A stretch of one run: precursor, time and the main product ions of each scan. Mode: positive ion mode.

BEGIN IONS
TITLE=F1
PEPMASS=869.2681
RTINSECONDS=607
563.7966 3
564.8029 34
565.8066 22
566.8112 2
580.8365 2
596.8495 1
611.8783 2
612.8858 20
613.8939 8
869.2645 100
END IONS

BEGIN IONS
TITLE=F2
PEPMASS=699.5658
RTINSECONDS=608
120.9664 1
309.1308 1
579.5354 13
601.5184 17
697.2833 1
697.3120 1
699.5687 100
END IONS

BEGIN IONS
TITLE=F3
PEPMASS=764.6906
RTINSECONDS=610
88.1131 18
102.1278 13
184.0751 4
579.5369 100
723.5038 2
729.7231 3
747.6191 2
747.7712 3
764.6928 80
END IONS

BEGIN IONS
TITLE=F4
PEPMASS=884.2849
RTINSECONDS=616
578.8166 2
579.8237 24
580.8287 22
581.8340 10
582.8340 1
610.8700 1
611.8781 13
612.8849 11
613.8904 3
884.2814 100
END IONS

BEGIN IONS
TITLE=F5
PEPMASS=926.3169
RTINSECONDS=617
59.0616 7
467.3647 6
495.4278 4
579.5326 7
783.6053 4
866.5562 3
866.5843 2
891.2440 7
909.7460 6
926.3110 100
END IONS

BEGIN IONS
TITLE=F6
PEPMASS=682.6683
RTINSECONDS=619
353.3451 7
395.3902 8
409.4041 61
423.4180 10
563.5759 34
608.3987 9
609.3985 12
665.4634 47
665.5560 8
682.6686 100
END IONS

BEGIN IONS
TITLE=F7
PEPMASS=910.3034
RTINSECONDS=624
605.8393 11
606.8460 15
607.8550 13
608.8585 13
609.8649 9
610.8719 9
611.8662 2
611.8898 2
612.8824 3
910.2977 100
END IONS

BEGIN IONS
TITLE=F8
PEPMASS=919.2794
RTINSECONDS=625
612.8856 6
613.8915 70
614.8948 100
615.8995 8
END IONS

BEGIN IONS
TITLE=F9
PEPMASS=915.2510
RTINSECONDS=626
609.8658 13
610.8718 96
611.8787 100
612.8847 69
613.8906 30
614.8943 4
912.3955 3
END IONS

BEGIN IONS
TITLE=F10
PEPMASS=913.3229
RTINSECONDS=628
607.8545 4
608.8602 40
609.8672 46
610.8727 39
611.8790 26
612.8842 17
613.8901 8
910.3857 1
913.3207 100
END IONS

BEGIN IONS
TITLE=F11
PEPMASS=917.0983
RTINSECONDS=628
610.8970 4
611.8790 30
612.8834 100
613.8898 79
614.8965 18
914.3980 5
END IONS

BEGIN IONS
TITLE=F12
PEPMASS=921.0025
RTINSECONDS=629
612.8900 2
613.8928 25
614.8948 73
615.8981 100
616.9017 54
617.9039 2
END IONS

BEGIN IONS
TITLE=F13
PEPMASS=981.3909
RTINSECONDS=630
88.1132 12
291.2353 2
656.4971 1
922.3102 1
922.3301 5
923.3091 14
963.7276 3
964.7286 4
964.7982 2
981.3838 100
END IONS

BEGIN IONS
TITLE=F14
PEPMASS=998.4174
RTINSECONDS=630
100.1117 2
102.1286 14
103.1309 1
611.8723 1
612.8889 3
613.8946 3
916.2736 1
937.2388 1
995.1180 1
998.4172 100
END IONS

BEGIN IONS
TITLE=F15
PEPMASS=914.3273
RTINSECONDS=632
608.8573 4
609.8666 34
610.8732 38
611.8792 29
612.8851 17
613.8904 7
614.8950 1
911.3856 1
914.3261 100
END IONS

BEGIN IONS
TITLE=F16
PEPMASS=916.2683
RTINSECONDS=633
610.8725 11
611.8792 100
612.8857 90
613.8910 36
614.8937 4
913.3931 2
END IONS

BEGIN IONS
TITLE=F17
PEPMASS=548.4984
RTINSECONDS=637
107.0499 14
149.0597 36
167.0701 18
419.3524 78
468.3922 10
475.4145 100
489.2479 6
531.4078 28
531.4800 17
548.5046 70
END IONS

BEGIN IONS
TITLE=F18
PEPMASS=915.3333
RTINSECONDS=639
608.9093 1
609.8708 4
610.8705 31
611.8774 31
612.8870 15
613.8916 5
613.9205 1
615.4780 1
915.3340 100
END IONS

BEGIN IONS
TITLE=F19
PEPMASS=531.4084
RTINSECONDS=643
57.0721 6
71.0843 1
73.0264 3
105.0095 4
123.0074 1
339.0692 5
345.1989 19
368.9713 3
496.4369 6
531.4059 100
END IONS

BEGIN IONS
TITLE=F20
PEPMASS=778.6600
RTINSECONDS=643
221.0507 11
237.0443 12
473.3247 16
489.3285 16
491.3359 19
743.6164 89
743.6534 24
761.6310 29
761.7487 11
778.6549 100
END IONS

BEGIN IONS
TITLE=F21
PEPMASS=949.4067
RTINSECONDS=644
611.8878 2
612.8839 20
613.8922 9
643.9307 2
643.9506 1
644.9411 36
645.9485 18
646.9432 1
646.9661 1
949.4022 100
END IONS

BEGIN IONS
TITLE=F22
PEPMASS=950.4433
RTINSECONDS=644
612.8848 5
613.8906 55
614.8917 5
644.9410 8
645.9480 100
646.9473 9
END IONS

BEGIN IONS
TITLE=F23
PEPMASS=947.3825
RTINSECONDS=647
610.8724 8
611.8789 9
612.8652 1
612.8891 5
613.8953 2
642.9280 17
643.9345 16
644.9383 12
645.9490 3
947.3884 100
END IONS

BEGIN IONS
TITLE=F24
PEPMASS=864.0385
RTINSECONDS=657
592.5220 11
762.6083 38
828.7151 13
846.8759 100
855.7937 67
END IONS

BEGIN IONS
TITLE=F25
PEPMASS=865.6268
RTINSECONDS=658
579.5090 5
579.5328 100
764.6219 4
805.6122 12
END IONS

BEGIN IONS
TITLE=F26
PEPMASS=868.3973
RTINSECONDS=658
579.5350 42
580.5380 100
581.5411 43
END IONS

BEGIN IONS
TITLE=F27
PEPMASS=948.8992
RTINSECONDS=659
100.1127 7
579.5281 1
579.5419 3
580.5361 15
636.4946 1
888.7437 1
888.7692 1
948.8971 100
END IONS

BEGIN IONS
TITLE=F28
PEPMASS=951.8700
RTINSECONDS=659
60.0833 3
102.1284 100
103.0892 7
103.1299 10
579.5327 12
579.5471 5
892.8195 5
948.8163 5
948.8945 11
END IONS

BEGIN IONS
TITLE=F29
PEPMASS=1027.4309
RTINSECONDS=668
616.9268 2
633.9297 13
634.9349 100
635.9410 12
760.0212 14
902.3431 4
1027.4309 86
END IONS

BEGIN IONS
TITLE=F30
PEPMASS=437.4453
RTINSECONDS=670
88.1123 100
149.0234 8
256.9627 90
274.9748 24
316.9850 7
350.3414 11
377.2421 8
402.3340 6
420.3199 15
437.4446 56
END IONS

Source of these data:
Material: lipid standards
Method: reversed phase LC-QTOF
Run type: standard
Dataset: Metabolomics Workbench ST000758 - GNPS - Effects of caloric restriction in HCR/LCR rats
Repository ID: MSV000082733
